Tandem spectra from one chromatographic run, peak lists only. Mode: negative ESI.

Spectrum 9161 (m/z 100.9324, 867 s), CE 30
short (≤ 8 %): 73.028; 71.013; 59.012 | tall (> 33 %): 100.932

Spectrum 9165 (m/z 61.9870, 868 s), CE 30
tall (> 33 %): 61.987

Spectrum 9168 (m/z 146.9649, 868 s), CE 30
tall (> 33 %): 61.987

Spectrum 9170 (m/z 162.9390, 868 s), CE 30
short (≤ 8 %): 116.919 | tall (> 33 %): 61.987

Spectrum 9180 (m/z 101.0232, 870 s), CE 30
medium (8–33 %): 101.023 | tall (> 33 %): 73.028

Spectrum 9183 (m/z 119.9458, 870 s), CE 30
short (≤ 8 %): 119.946; 103.305 | tall (> 33 %): 61.987

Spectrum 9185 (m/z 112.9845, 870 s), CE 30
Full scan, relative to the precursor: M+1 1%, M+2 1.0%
tall (> 33 %): 99.486; 60.047; 54.621; 52.903

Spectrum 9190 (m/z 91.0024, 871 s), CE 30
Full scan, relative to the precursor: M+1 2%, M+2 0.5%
tall (> 33 %): 88.147; 83.669; 57.960; 54.607

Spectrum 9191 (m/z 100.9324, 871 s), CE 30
short (≤ 8 %): 73.028; 59.012 | tall (> 33 %): 100.932

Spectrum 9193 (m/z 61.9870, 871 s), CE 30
tall (> 33 %): 61.987

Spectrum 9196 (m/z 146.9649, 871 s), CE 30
tall (> 33 %): 61.987

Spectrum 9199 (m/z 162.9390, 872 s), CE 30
short (≤ 8 %): 116.920 | tall (> 33 %): 61.987

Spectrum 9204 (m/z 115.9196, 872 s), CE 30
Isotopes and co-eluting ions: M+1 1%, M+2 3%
medium (8–33 %): 56.238 | tall (> 33 %): 115.919

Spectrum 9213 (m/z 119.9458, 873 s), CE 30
tall (> 33 %): 61.987

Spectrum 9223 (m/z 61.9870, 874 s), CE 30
tall (> 33 %): 61.987

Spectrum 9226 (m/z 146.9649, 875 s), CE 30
tall (> 33 %): 61.987

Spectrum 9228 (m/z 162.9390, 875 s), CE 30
short (≤ 8 %): 116.920 | tall (> 33 %): 61.987

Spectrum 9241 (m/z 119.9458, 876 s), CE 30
tall (> 33 %): 61.987

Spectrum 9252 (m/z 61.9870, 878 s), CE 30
tall (> 33 %): 61.987

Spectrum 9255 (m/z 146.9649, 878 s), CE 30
tall (> 33 %): 61.987

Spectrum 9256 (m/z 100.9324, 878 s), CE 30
short (≤ 8 %): 73.028; 65.040; 59.012; 56.963 | tall (> 33 %): 100.932

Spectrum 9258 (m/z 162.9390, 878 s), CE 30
short (≤ 8 %): 116.920 | tall (> 33 %): 61.987

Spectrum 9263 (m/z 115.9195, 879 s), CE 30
medium (8–33 %): 61.402 | tall (> 33 %): 115.919

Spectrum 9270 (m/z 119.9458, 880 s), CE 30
tall (> 33 %): 61.987

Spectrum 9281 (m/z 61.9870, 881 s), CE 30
tall (> 33 %): 61.987

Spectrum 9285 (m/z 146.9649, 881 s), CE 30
tall (> 33 %): 61.987

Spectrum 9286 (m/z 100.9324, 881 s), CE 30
short (≤ 8 %): 73.028; 59.012; 55.031 | tall (> 33 %): 100.932

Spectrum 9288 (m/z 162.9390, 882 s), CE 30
tall (> 33 %): 61.987

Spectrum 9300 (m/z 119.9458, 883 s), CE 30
short (≤ 8 %): 119.946 | tall (> 33 %): 61.987

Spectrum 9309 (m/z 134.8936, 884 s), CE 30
short (≤ 8 %): 71.177 | tall (> 33 %): 134.894

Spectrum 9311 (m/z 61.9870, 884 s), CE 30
tall (> 33 %): 61.987

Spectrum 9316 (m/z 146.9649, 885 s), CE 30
tall (> 33 %): 61.987

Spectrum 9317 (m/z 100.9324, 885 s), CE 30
short (≤ 8 %): 73.028; 59.012 | tall (> 33 %): 100.932

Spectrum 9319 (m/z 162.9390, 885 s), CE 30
tall (> 33 %): 61.987

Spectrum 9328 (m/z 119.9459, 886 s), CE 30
short (≤ 8 %): 119.946; 69.330 | tall (> 33 %): 61.987

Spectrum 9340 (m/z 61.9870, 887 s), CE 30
tall (> 33 %): 61.987

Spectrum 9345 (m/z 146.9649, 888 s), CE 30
tall (> 33 %): 61.987

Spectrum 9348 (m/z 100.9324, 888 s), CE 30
short (≤ 8 %): 84.083; 73.028; 62.909; 59.012 | tall (> 33 %): 100.932

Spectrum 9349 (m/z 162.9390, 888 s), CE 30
tall (> 33 %): 61.987

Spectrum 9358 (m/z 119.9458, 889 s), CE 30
short (≤ 8 %): 119.946 | tall (> 33 %): 61.987

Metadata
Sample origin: Arabidopsis thaliana
Instrument: Thermo Q Exactive HF hybrid Orbitrap
Material: plant tissue
Method: HILIC amide, negative mode
Project: Arabidopsis Nit1 knockout metabolomics
